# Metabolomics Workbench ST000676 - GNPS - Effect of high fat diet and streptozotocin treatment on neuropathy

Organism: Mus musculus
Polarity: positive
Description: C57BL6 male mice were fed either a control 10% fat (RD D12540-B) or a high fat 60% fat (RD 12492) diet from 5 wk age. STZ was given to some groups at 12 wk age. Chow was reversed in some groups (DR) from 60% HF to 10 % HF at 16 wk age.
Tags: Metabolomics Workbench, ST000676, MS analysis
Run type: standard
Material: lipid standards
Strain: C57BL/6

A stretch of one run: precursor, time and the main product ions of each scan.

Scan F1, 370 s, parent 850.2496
207.032(9)
221.083(10)
223.064(24)
266.998(30)
281.050(65)
297.082(25)
341.019(68)
355.068(287)
371.100(218)
389.112(8)
415.035(12)
429.087(105)
445.116(164)
463.131(8)
503.105(41)
519.140(28)
577.122(21)
593.157(8)
815.210(131)
850.247(999)

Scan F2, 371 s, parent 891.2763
59.063(36)
184.071(21)
717.586(118)
891.274(999)

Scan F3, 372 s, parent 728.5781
184.071(231)
516.511(26)
556.500(171)
680.509(376)
699.020(21)
717.584(999)
717.626(118)
718.598(79)
728.576(549)

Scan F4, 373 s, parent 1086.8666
184.075(139)
184.088(36)
556.503(56)
717.566(314)
717.588(740)
718.579(85)
739.567(999)
740.558(79)
1086.859(972)

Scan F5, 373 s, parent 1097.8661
556.499(28)
680.498(216)
739.572(999)
740.584(55)
1097.861(685)

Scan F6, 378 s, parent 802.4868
184.072(9)
192.963(9)
223.974(32)
445.201(144)
532.236(162)
579.536(20)
623.134(10)
715.460(391)
717.586(17)
802.493(999)

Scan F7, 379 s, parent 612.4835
167.042(14)
179.111(20)
205.084(12)
207.105(19)
223.096(62)
225.113(59)
251.088(180)
269.103(243)
287.115(28)
372.967(10)
387.112(11)
477.394(141)
499.224(12)
500.222(18)
500.238(56)
521.382(118)
539.395(421)
539.430(41)
549.455(10)
556.299(81)
556.417(15)
577.442(23)
612.485(999)

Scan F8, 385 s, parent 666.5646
88.113(283)
371.309(15)
666.557(999)

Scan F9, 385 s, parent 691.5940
88.113(36)
301.140(285)
413.264(999)
691.596(428)

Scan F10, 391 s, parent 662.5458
59.063(52)
575.466(22)
662.540(999)

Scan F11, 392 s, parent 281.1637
65.039(23)
121.029(69)
122.035(93)
123.028(43)
149.022(631)
150.026(834)
151.028(999)
205.087(66)
206.083(81)
206.093(42)
207.094(253)
281.160(203)

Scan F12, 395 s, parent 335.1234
59.063(20)
149.023(64)
251.123(41)
335.120(999)

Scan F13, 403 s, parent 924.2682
207.032(6)
221.084(8)
223.064(17)
266.999(23)
281.051(46)
297.083(15)
341.017(73)
355.068(202)
371.101(205)
415.040(10)
429.088(178)
445.120(128)
503.107(27)
519.139(30)
577.129(9)
651.143(12)
667.168(6)
873.197(8)
889.226(144)
924.268(999)

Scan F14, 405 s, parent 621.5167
604.488(999)
604.542(80)

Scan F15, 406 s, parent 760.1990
184.067(11)
207.038(7)
223.063(65)
266.994(9)
267.008(18)
281.053(65)
283.050(12)
297.081(50)
341.015(33)
355.070(256)
355.102(11)
371.100(319)
373.080(17)
429.083(100)
429.111(12)
445.115(18)
445.135(23)
447.110(8)
760.195(999)

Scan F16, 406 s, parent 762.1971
184.071(15)
223.066(12)
225.061(29)
282.053(14)
283.044(45)
342.020(21)
355.071(122)
356.062(35)
356.087(23)
357.065(168)
371.101(147)
372.101(50)
373.096(170)
373.132(5)
429.075(37)
430.099(12)
431.106(23)
446.121(47)
447.127(41)
762.201(999)

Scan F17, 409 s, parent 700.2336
221.090(36)
223.064(36)
267.000(92)
281.054(98)
297.080(55)
341.022(119)
355.072(337)
371.100(410)
427.306(158)
429.081(183)
429.099(25)
445.114(318)
445.139(64)
504.095(36)
537.483(84)
551.506(47)
578.706(19)
579.519(58)
579.543(213)
580.541(421)
580.579(19)
601.489(39)
601.512(113)
601.534(108)
602.516(666)
640.455(20)
697.988(32)
700.240(999)

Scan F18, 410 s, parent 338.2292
59.063(999)
60.066(180)
60.083(205)
95.086(27)
109.100(31)
121.101(29)
135.116(23)
149.021(68)
153.127(25)
177.163(56)
226.219(48)
256.258(74)
278.207(20)
279.158(137)
280.095(87)
280.170(27)
282.270(27)
296.197(21)
303.304(258)
321.198(50)
321.220(22)
321.255(22)
321.292(50)
321.320(201)

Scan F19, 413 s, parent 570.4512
493.395(15)
510.414(60)
514.381(618)
514.409(85)
535.440(61)
570.448(999)

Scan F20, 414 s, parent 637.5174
59.063(999)
59.070(220)

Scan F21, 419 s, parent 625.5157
59.063(49)
552.324(29)
608.375(163)
608.401(117)
625.512(999)

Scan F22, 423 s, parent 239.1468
105.035(268)
110.023(46)
127.051(49)
163.076(426)
239.146(999)

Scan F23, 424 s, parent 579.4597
301.140(999)
579.451(28)

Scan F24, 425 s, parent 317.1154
88.106(234)
256.956(999)
256.975(865)
300.253(648)

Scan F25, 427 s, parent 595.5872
59.066(145)
264.262(102)
265.283(136)
317.098(75)
537.533(145)
578.551(151)
595.592(999)

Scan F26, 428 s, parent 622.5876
71.061(94)
71.066(21)
327.061(45)
527.227(114)
622.585(999)

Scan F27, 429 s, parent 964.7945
413.265(150)
574.515(999)
964.792(689)

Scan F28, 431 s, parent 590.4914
133.086(11)
165.093(12)
291.229(40)
427.295(22)
447.262(34)
573.379(49)
590.498(999)

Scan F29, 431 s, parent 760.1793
184.067(539)
341.022(245)
355.076(999)

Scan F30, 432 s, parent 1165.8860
601.522(26)
725.501(53)
726.501(17)
784.579(696)
785.584(343)
1165.878(999)

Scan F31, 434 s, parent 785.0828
146.982(150)
455.254(37)
579.531(350)
580.541(35)
601.514(612)
602.520(92)
725.507(999)
726.509(190)
785.082(288)

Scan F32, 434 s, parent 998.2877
221.084(7)
223.064(8)
267.000(10)
281.051(35)
297.081(9)
341.017(35)
355.069(110)
371.100(129)
415.036(7)
429.088(88)
445.119(88)
503.106(49)
519.137(19)
593.152(6)
725.161(6)
947.218(8)
963.252(99)
998.286(999)

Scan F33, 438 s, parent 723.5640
580.538(209)
581.541(220)
582.542(816)
723.559(999)

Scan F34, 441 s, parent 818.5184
445.203(62)
715.455(115)
758.500(999)
818.520(500)

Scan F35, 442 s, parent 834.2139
207.031(9)
223.061(18)
266.991(10)
267.002(7)
281.054(59)
297.086(26)
299.069(6)
341.022(46)
355.068(131)
371.097(175)
429.091(69)
445.114(55)
447.093(11)
774.414(12)
784.581(6)
834.220(999)

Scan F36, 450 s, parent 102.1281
57.072(22)
60.048(755)
60.084(234)
84.082(29)
102.129(999)

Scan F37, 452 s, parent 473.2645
59.062(71)
195.057(48)
413.252(140)
413.270(350)
473.271(999)

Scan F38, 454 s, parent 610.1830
221.083(66)
266.998(79)
281.050(150)
355.052(38)
355.072(301)
575.493(58)
610.185(999)

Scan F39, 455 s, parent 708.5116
439.207(14)
495.266(81)
551.327(111)
607.387(186)
663.451(482)
708.511(999)

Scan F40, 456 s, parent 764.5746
102.128(152)
184.073(7)
495.262(14)
551.327(21)
579.530(147)
607.389(46)
663.449(196)
762.123(8)
764.569(999)
